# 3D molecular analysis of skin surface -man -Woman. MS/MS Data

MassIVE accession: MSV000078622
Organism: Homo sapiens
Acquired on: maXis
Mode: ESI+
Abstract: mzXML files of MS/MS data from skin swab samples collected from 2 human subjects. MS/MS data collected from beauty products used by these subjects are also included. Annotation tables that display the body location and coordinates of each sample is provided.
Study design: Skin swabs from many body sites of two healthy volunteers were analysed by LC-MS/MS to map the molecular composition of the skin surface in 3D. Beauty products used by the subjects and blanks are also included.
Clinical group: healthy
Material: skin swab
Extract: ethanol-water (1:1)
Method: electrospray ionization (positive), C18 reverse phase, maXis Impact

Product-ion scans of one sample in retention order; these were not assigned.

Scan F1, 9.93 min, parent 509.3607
507.323	100
283.797	54
507.217	52
507.810	50
376.992	45
443.344	42
142.940	42
381.350	42
183.041	39
417.080	38
183.068	37
467.364	36
226.953	35
471.083	34
288.921	33
389.208	33
236.735	32
371.170	32
453.769	32
438.135	30
425.181	27
441.298	27
465.229	25
255.023	25
507.406	24
225.161	20

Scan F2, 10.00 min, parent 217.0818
132.989	100
192.904	85
213.851	68
165.983	64
123.923	36

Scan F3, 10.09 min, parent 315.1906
214.930	100
184.890	98
281.039	96
120.008	89
313.207	85
313.288	83
313.376	72
186.905	70
229.096	60
270.791	60
255.946	58
233.860	57
279.244	53
313.239	23

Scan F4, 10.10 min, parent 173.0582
164.482	100
99.659	78
126.971	78
87.503	47
161.080	28

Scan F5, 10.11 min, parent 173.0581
159.097	100
171.066	95
137.116	80
139.061	75

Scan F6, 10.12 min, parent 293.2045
160.134	100
158.963	26
273.216	18
161.137	14
140.119	11
126.148	11
142.124	11
125.918	10
269.127	10
147.124	9
291.040	9
226.041	9
159.969	8
257.129	8
179.082	8
226.951	8
162.140	8
237.134	8
86.045	7
98.858	7
125.942	7
226.008	7
127.041	6
133.968	6
249.142	6
131.972	6
203.231	5
198.998	3
160.178	3

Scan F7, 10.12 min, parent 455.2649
318.938	100
414.874	93
452.306	92
388.060	90
453.305	90
320.874	88
413.267	83
257.186	78
385.150	78
253.064	76
419.250	76
105.992	75
453.724	75
384.974	68
118.970	64
255.164	63
452.519	63
289.146	61
386.924	54
415.012	54
313.197	53
435.198	53
452.225	53
424.903	51
451.382	51
389.107	49
353.265	47
452.299	46
453.536	46
410.852	44

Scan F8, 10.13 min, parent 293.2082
160.125	100
158.954	32
226.937	27
161.133	15
109.095	14
260.758	14
175.944	13
148.990	12
148.827	10
251.890	10
112.102	9
219.165	8
127.094	8
145.849	8
252.879	8
114.069	8
162.126	8
273.204	7
199.074	7
215.771	7
181.093	6
227.754	6
159.208	5
234.841	5
140.095	5
161.974	4
168.052	4
177.025	4
143.130	3

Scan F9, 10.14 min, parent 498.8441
226.938	100
294.923	22
478.986	21
456.347	20
465.763	18
474.017	18
463.743	18
191.041	18
227.949	18
348.988	17
463.246	17
430.880	16
227.007	16
203.157	14
362.910	14
495.547	13
160.955	12
467.297	12
496.526	12
497.289	12
226.878	11
364.260	10
456.288	10
282.891	9
413.110	9
285.968	8
159.874	5
297.999	5
